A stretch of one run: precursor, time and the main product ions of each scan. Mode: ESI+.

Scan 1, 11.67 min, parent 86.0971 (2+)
71.0737  100
86.0971  72
69.0343  58
56.0504  21
77.7279  16
77.7534  13
77.7432  9
77.7642  8
77.7234  7
77.7477  7
77.7141  5
77.7056  5
77.7352  5
93.4746  4
53.9932  3
53.9784  3

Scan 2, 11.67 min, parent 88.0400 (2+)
88.0401  100
77.7294  58
77.7542  45
77.7652  38
70.0294  31
77.7151  23
77.7488  21
77.7068  21
77.7336  18
77.7209  17
77.7421  14
53.9942  13
77.7463  11
62.1864  9
71.8903  9
56.0931  9
53.9859  8

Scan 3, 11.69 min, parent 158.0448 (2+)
88.0400  100
121.4935  23
99.0083  23
77.7506  21
121.4429  19
77.7305  18
70.0295  16
60.0452  15
77.7193  13
121.4657  12
77.7644  10
77.7074  9
121.5098  9
121.4311  8
121.4218  8
121.4825  8
77.7591  7
121.4536  7
116.0350  7
77.7251  7
77.7736  7
77.7140  6
121.3998  5
93.4713  5
98.0233  4
110.0719  4
77.7688  4
53.8886  4

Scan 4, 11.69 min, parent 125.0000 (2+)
98.9848  100
125.0001  79
121.4922  48
77.7508  34
121.4433  32
77.7645  27
121.4231  20
77.7319  17
121.4653  17
77.7267  13
121.4539  12
121.5171  12
77.7163  12
121.4023  12
77.7055  11
121.5082  10
121.4837  9
122.0649  8
93.4752  8
77.7728  8
121.5348  7
77.7357  7
63.8746  7
128.2420  6
131.3844  6
113.5305  6

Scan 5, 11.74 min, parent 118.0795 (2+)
118.0792  100
89.0686  85
121.4915  61
77.7308  56
100.0560  44
121.4537  39
77.7500  39
121.4427  32
121.5131  32
77.7611  30
121.4698  29
121.4271  29
77.7170  27
60.0574  22
77.7665  21
77.7556  19
101.0602  18
121.4007  18
77.7258  18
55.0552  14
77.7037  13
56.0502  12
77.7083  12
54.0000  12
121.5579  11
125.2184  11
77.7849  11
121.4175  9

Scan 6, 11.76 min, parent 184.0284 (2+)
86.0971  100
125.0001  78
98.9848  59
71.0737  26
60.0816  20
104.1073  7
121.4525  6
121.4973  6
121.4723  5
77.7519  5
77.7647  5
77.7290  4
77.7192  4
56.0502  4
77.7092  2
58.0663  2
121.4230  2
121.5114  2

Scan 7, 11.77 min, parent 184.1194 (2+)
86.0971  100
125.0001  72
98.9848  58
71.0738  26
60.0816  22
121.4476  10
121.4925  9
77.7279  8
77.7513  7
104.1076  6
56.0502  6
77.7606  5
121.4801  5
121.4225  4
121.4722  4
121.5120  4
77.7080  4
77.7330  3
121.4327  3
121.5009  3
77.7453  3
77.7156  3
77.7208  2
77.7656  2
121.4087  2
77.7701  2

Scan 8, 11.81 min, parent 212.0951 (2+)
212.0952  100
58.0661  4
72.0816  4
123.0114  4
90.0919  3
121.4927  2
168.0691  2
77.7535  2
77.7281  1
121.4443  1
77.7173  1
88.0763  1
77.7617  1
121.4659  1
59.0499  1
121.5103  1
121.4768  1
121.4234  1
121.4549  1
77.7065  1
215.6102  1

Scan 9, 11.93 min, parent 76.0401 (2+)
77.7306  100
77.7529  100
77.7152  90
77.7598  79
77.7057  70
77.7556  70
77.7252  59
77.7204  55
77.7474  53
76.0401  49
77.7672  44
77.7654  43
77.7726  41
93.4694  30
93.4753  28
77.6949  26
94.0736  26

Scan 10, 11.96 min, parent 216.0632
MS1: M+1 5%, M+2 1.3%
121.4521  100
77.7298  96
121.4877  81
77.7535  80
77.7640  74
121.4670  70
121.4262  64
213.1350  49
77.7164  47
121.4411  44
62.0608  36
121.4981  35
121.4770  34
121.5187  34
77.7483  34
77.7745  31
77.7378  29
77.7083  29

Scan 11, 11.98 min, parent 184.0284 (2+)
86.0972  100
125.0001  72
98.9848  49
71.0738  24
60.0816  18
104.1076  6
77.7315  4
77.7528  4
121.4958  4
121.4727  4
56.0502  4
121.4542  4
121.5044  4
121.4813  3
77.7574  3
77.7226  3
77.7645  3
121.4258  3
58.0661  2
77.7457  2
77.7692  2
77.7357  2
121.5184  2

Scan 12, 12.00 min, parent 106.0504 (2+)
60.0453  100
88.0399  13
121.4517  10
121.4980  10
121.4717  9
77.7326  6
77.7640  6
77.7510  6
77.7594  6
77.7271  5
121.4874  5
77.7171  4
121.4310  4
121.4214  4
121.5125  4
77.7220  4
77.7565  3
106.0499  3
77.7067  3
121.4419  3
77.7717  2
77.7427  2
77.7358  2
72.6966  2
77.7465  2

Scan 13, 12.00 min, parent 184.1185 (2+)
86.0971  100
125.0001  73
98.9847  56
71.0738  22
60.0816  20
121.4939  8
77.7533  7
104.1073  5
121.4706  5
77.7649  5
121.4543  5
121.4274  4
77.7285  4
121.5146  4
77.7201  4
56.0504  3
77.7340  3
58.0662  3
121.4436  2
77.7066  2

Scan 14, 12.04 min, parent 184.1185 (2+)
86.0972  100
125.0001  70
98.9848  52
71.0738  23
60.0816  21
121.4899  10
121.4445  8
77.7632  7
77.7501  6
104.1074  5
77.7169  5
77.7266  5
121.4250  5
121.5151  5
56.0503  4
58.0662  3
121.4999  3
121.4047  3
121.4651  3
121.4752  3
77.7554  3
77.7322  3
77.7065  2
77.7759  2

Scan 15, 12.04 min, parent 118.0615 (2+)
89.0686  100
100.0562  63
60.0575  28
121.4930  21
121.4486  20
77.7526  19
72.0565  19
77.7300  18
121.4672  13
77.7648  13
76.0400  12
121.5152  11
88.0610  9
77.7161  8
77.7572  7
101.0351  7
121.5014  7
77.7211  7
87.0527  6
121.4296  6
77.7405  6
73.0404  6
77.7067  5
121.4208  4
77.7453  4
91.4855  3
92.6371  3
53.9932  3

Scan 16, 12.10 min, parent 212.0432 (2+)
90.0556  100
58.0660  93
212.0470  85
114.0666  85
123.0113  67
72.0816  66
90.0920  50
88.0761  29
121.4931  29
168.0686  28
121.4497  27
123.9797  21
77.7531  21
77.7308  19
122.9957  18
195.0168  18
59.0499  17
121.4256  16
77.7625  16
194.0331  13
121.5118  12
77.7180  11
77.7058  11
121.4635  10
121.4739  10

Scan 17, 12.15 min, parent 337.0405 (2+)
337.0406  100
257.0747  16
121.4932  10
121.4461  9
210.7834  9
192.9869  8
167.0426  7
77.7323  6
121.4261  6
77.7633  6
77.7505  5
121.4669  5
121.5179  4
120.9665  4
239.0641  4
77.7166  4
77.7560  3
319.0314  3
77.7212  3
121.4565  3
77.7425  2
121.4773  2
121.4059  2
77.7856  2
119.0110  2
197.0529  2
96.5266  2
93.4668  2

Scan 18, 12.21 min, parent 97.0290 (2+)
77.7296  100
77.7515  77
97.0291  77
77.7636  71
77.7205  49
69.0342  43
77.7350  34
77.7569  29
77.7445  29
77.7113  22
77.7398  21
53.9937  21
68.4014  17
86.9587  17
77.7683  16
77.6843  16
93.7833  16
53.9813  15
77.7018  15
81.8627  14
84.1467  14

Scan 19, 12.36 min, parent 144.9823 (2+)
121.4924  100
121.9664  90
77.7519  77
121.4429  70
77.7274  65
77.7164  41
62.9299  33
121.4219  31
121.4656  31
121.4754  31
121.4535  30
121.5014  26
77.7663  25
121.5188  25
77.7612  24
77.7056  20
121.4303  17
86.9590  16
77.7748  16
93.4702  15
131.4007  14
110.9981  14
64.7623  13
162.7216  13
61.3084  12
82.2273  12
59.0274  12

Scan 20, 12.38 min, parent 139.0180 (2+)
121.4480  100
77.7523  88
121.4886  80
77.7311  70
121.4656  49
121.5121  45
77.7646  38
77.7167  37
121.4291  35
77.7573  27
77.7408  26
77.7070  26
121.4993  25
77.7221  23
93.4662  18
121.4004  17
77.7766  17
77.7452  16
77.7359  16
124.4915  16
63.2355  15
99.0662  14
76.7414  14
60.2442  13
51.0817  13
79.9690  13

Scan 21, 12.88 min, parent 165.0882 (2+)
118.0795  100
165.0882  26
89.0686  16
77.7542  16
77.7304  15
121.4903  11
121.4702  10
121.4558  10
121.4309  9
77.7642  9
121.5010  8
100.0562  6
121.4452  6
102.0720  6
77.7227  6
77.7098  5
121.5203  5
77.7433  5
77.7178  5
121.5117  5
121.4049  4
53.9815  4
60.0574  3
77.7050  3
77.7755  3
77.7686  3
50.2160  3
69.6439  2

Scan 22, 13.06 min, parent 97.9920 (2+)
56.9657  100
77.7516  8
77.7201  7
77.7331  6
77.7623  6
77.7675  4
77.7278  4
77.7069  4
77.7150  3
77.7373  3
77.7782  3

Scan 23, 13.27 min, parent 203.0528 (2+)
129.1389  100
112.1125  62
84.0815  37
203.0526  16
58.0660  8
121.4937  7
121.4452  5
77.7312  5
77.7178  4
121.4723  4
77.7592  4
121.5125  4
77.7553  3
77.7488  3
121.4305  3
77.7657  3
121.4040  3
121.4800  3
121.5018  3
213.5513  3
121.4200  3
77.7096  3
77.7357  2
72.0817  2
77.7044  2

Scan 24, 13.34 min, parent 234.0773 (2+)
144.9931  100
234.0774  100
77.7530  29
77.7302  26
121.4544  19
121.4737  19
77.7655  16
121.4431  16
121.4878  16
112.0737  15
212.6331  15
121.4981  14
77.7205  14
121.4251  13
121.5121  13
77.7602  11
77.7155  9
121.4044  8
77.7058  8
77.7732  7
77.7481  7
121.4338  7
152.9119  5
121.5041  5
212.6537  5
93.6597  5
77.7864  5

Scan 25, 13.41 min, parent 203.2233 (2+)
129.1389  100
112.1125  59
84.0815  31
203.2232  20
58.0660  7
121.4969  6
77.7548  5
121.4454  5
121.4741  5
77.7284  4
72.0816  4
121.4287  3
77.7198  3
77.7662  3
213.5540  3
77.7336  2
121.5186  2

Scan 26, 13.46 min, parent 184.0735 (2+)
184.0735  100
86.0972  29
124.9999  24
121.4522  18
121.4968  18
77.7336  16
98.9848  15
77.7567  13
121.4312  8
77.7182  7
121.4708  7
121.5105  6
77.7514  6
77.7284  6
77.7232  6
121.5204  6
77.7599  6
121.4872  6
77.7691  5
77.7642  5
60.0816  5
77.7082  5
121.4900  4
71.0737  4
77.7436  4
121.4224  3
77.7771  3
101.2221  3

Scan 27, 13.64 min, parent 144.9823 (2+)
121.9664  100
121.4949  94
121.4461  66
77.7323  63
77.7648  56
77.7513  48
62.9300  43
121.4254  38
121.4682  35
77.7216  33
121.5206  32
121.4782  28
77.7569  26
121.5034  23
121.4035  21
121.4565  20
77.7103  17
93.4713  17
53.9802  15
77.7697  15
77.7428  15
121.5643  15
160.2254  14
100.4678  14
61.8257  12

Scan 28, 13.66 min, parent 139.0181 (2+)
121.4973  100
77.7543  75
121.4492  71
77.7677  65
121.5231  52
77.7301  46
121.4289  44
77.7197  42
121.4709  33
77.7093  25
77.7249  25
121.5130  24
121.4079  24
77.7625  23
121.4892  22
77.7495  21
77.7387  20
77.7763  19
121.4599  18
121.3863  18
93.4659  17
121.4386  17
77.7043  17
77.7149  16
85.2462  15
66.9999  14

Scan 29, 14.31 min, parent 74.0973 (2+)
74.0972  100
77.7549  11
77.7319  10
77.7219  8
77.7604  6
77.7475  6
77.7682  4
57.0455  4
77.7427  3
77.7369  3
93.4649  3
77.7109  2
86.9574  2
77.7130  2
53.9810  2
69.3277  2
77.7638  2
58.1205  2

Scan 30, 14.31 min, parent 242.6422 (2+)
242.6419  100
121.4507  77
77.7543  65
185.1285  57
88.0398  50
153.6122  47
121.4730  44
121.5158  41
77.7286  39
121.4304  38
121.5000  38
84.0813  36
212.4383  34
77.7674  32
77.7341  30
121.4896  29
58.0659  27
240.1693  26
77.7181  26
134.0448  25
121.4078  25
369.2492  24
77.7586  19
77.7234  19
306.2182  19
77.7071  17
301.8055  16
234.1287  16

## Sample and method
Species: Homo sapiens
Acquired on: Thermo Q Exactive HF hybrid Orbitrap
Treatment: DON (6-diazo-5-oxo-L-norleucine)
Material: cultured PDAC cells
This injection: chromatography: HILIC; WatersTM CSH-C18 (2.1 x100 mm, 1.7 μm)
Data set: Targeting Pancreatic Cancer Metabolic Dependencies through Glutamine Antagonism (Lipidomics-human)
